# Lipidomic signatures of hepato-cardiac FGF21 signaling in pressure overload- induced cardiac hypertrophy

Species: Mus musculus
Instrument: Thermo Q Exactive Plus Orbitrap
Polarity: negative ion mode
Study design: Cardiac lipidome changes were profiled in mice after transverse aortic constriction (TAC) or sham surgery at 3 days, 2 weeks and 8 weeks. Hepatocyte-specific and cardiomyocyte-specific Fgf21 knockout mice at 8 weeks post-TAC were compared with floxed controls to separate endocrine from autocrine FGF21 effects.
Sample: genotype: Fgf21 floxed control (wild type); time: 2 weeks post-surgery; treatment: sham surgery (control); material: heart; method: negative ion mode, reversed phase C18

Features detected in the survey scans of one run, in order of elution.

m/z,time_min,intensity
212.997,5.64,1.2e5
791.507,5.64,9.3e4
218.988,5.65,1.5e5
559.041,5.65,8.8e4
505.012,5.65,8.0e4
926.593,5.65,7.8e4
671.035,5.65,7.1e4
242.988,5.65,6.4e4
934.440,5.66,3.0e5
455.015,5.66,1.1e5
411.010,5.66,8.7e4
925.409,5.66,8.2e4
331.023,5.66,7.7e4
228.993,5.66,7.7e4
489.019,5.66,7.4e4
577.012,5.66,7.3e4
286.996,5.66,6.8e4
173.081,5.66,6.7e4
920.440,5.67,2.7e5
381.020,5.67,9.4e4
157.900,5.67,8.9e4
421.012,5.67,8.3e4
589.032,5.67,8.3e4
495.029,5.67,7.6e4
659.036,5.67,7.5e4
395.036,5.67,7.1e4
623.054,5.67,6.9e4
537.039,5.67,6.8e4
669.057,5.67,6.6e4
605.026,5.68,8.0e4
234.983,5.68,7.6e4
489.038,5.68,7.5e4
249.019,5.68,7.3e4
581.044,5.68,6.6e4
764.524,5.70,2.0e5
854.496,5.70,1.9e5
212.997,5.70,1.2e5
317.007,5.70,1.0e5
358.996,5.70,8.5e4
367.004,5.70,7.3e4
619.042,5.70,7.0e4
461.044,5.70,6.8e4
445.032,5.71,1.3e5
932.400,5.71,1.3e5
607.041,5.71,1.1e5
481.013,5.71,1.0e5
463.023,5.71,1.0e5
248.999,5.71,8.7e4
525.019,5.71,8.3e4
627.029,5.71,8.1e4
567.028,5.71,8.0e4
591.048,5.71,8.0e4
778.505,5.71,7.6e4
665.044,5.71,7.6e4
647.053,5.71,7.5e4
298.996,5.71,7.4e4
541.051,5.71,6.9e4
541.014,5.71,6.8e4
171.019,5.71,6.6e4
517.031,5.71,6.5e4
884.441,5.72,2.5e5
795.518,5.72,2.5e5
399.010,5.72,1.2e5
613.014,5.72,9.6e4
577.032,5.72,8.2e4
621.038,5.72,8.1e4
573.020,5.72,7.0e4
549.018,5.72,6.7e4
609.019,5.72,6.5e4
539.035,5.73,9.9e4
267.010,5.73,9.7e4
299.016,5.73,8.0e4
571.041,5.73,8.0e4
417.001,5.73,7.8e4
635.054,5.73,7.5e4
461.007,5.73,7.3e4
623.035,5.73,7.1e4
946.454,5.74,1.7e5
885.542,5.74,1.5e5
180.991,5.74,9.6e4
527.035,5.74,9.5e4
791.523,5.74,9.0e4
425.025,5.74,8.1e4
417.037,5.74,7.6e4
493.013,5.74,7.4e4
525.056,5.74,7.4e4
629.025,5.74,7.0e4
617.025,5.74,6.6e4
427.041,5.74,6.6e4
170.986,5.75,1.8e5
413.026,5.75,9.9e4
395.015,5.75,9.4e4
543.029,5.75,8.6e4
235.003,5.75,8.0e4
637.033,5.75,7.5e4
293.176,5.76,1.0e5
999.491,5.76,9.9e4
541.031,5.76,9.5e4
675.047,5.76,9.3e4
393.020,5.76,7.1e4
230.988,5.76,6.8e4
477.038,5.77,1.0e5
449.024,5.77,9.1e4
403.022,5.77,8.7e4
515.015,5.77,8.5e4
603.047,5.77,8.2e4
431.016,5.77,8.0e4
503.016,5.77,8.0e4
555.029,5.77,7.8e4
589.032,5.77,7.7e4
363.029,5.77,7.4e4
673.051,5.77,7.2e4
193.086,5.77,6.6e4
827.556,5.78,1.5e5
387.027,5.78,1.2e5
353.005,5.78,1.0e5
513.019,5.78,9.6e4
236.999,5.78,8.8e4
315.028,5.78,8.6e4
453.019,5.78,8.0e4
207.004,5.78,6.9e4
260.999,5.78,6.6e4
254.990,5.78,6.5e4
744.498,5.80,2.2e5
357.000,5.80,1.5e5
497.025,5.80,1.1e5
264.991,5.80,9.5e4
202.939,5.80,7.6e4
199.002,5.80,7.2e4
253.010,5.80,7.1e4
1000.492,5.80,7.1e4
973.475,5.80,7.1e4
641.045,5.80,7.0e4
607.023,5.80,6.9e4
523.003,5.80,6.8e4
329.003,5.80,6.5e4
535.022,5.80,6.4e4
353.025,5.81,1.2e5
601.031,5.81,8.1e4
515.052,5.81,7.3e4
467.014,5.81,7.0e4
443.016,5.81,6.4e4
291.007,5.82,1.4e5
331.003,5.82,7.0e4
593.026,5.83,6.6e4
686.477,5.84,1.3e5
475.022,5.84,6.5e4
834.567,5.85,3.2e5
245.004,5.85,9.7e4
581.044,5.85,7.2e4
220.887,5.86,9.3e4
1025.507,5.86,7.4e4
778.570,5.87,2.0e5
194.988,5.87,9.8e4
274.996,5.87,7.5e4
255.006,5.87,7.2e4
835.570,5.88,1.3e5
784.515,5.88,9.0e4
848.545,5.89,1.4e5
892.548,5.89,8.3e4
848.427,5.89,7.5e4
813.491,5.89,6.7e4
321.018,5.90,1.1e5
367.021,5.90,8.0e4
379.021,5.92,7.3e4
385.031,5.92,6.6e4
513.019,5.92,6.5e4
431.033,5.92,6.4e4
371.015,5.93,9.8e4
495.009,5.93,6.4e4
776.525,5.94,7.7e4
495.029,5.94,7.3e4
451.003,5.94,7.2e4
790.540,5.95,2.9e5
262.995,5.95,1.0e5
289.012,5.95,7.3e4
335.014,5.95,7.2e4
201.940,5.95,6.8e4
271.001,5.95,6.7e4
537.018,5.95,6.5e4
355.020,5.96,1.8e5
218.988,5.96,1.3e5
487.021,5.96,1.1e5
245.004,5.96,8.4e4
217.009,5.96,6.8e4
595.040,5.96,6.7e4
605.044,5.96,6.7e4
766.524,5.97,9.0e4
230.988,5.97,8.8e4
255.026,5.97,8.5e4
766.541,5.99,2.0e5
894.549,5.99,1.6e5
235.000,5.99,1.0e5
509.025,6.00,9.1e4
617.025,6.00,7.5e4
399.027,6.00,7.4e4
499.021,6.00,7.3e4
545.043,6.00,6.5e4
974.493,6.01,2.0e5
940.539,6.01,1.7e5
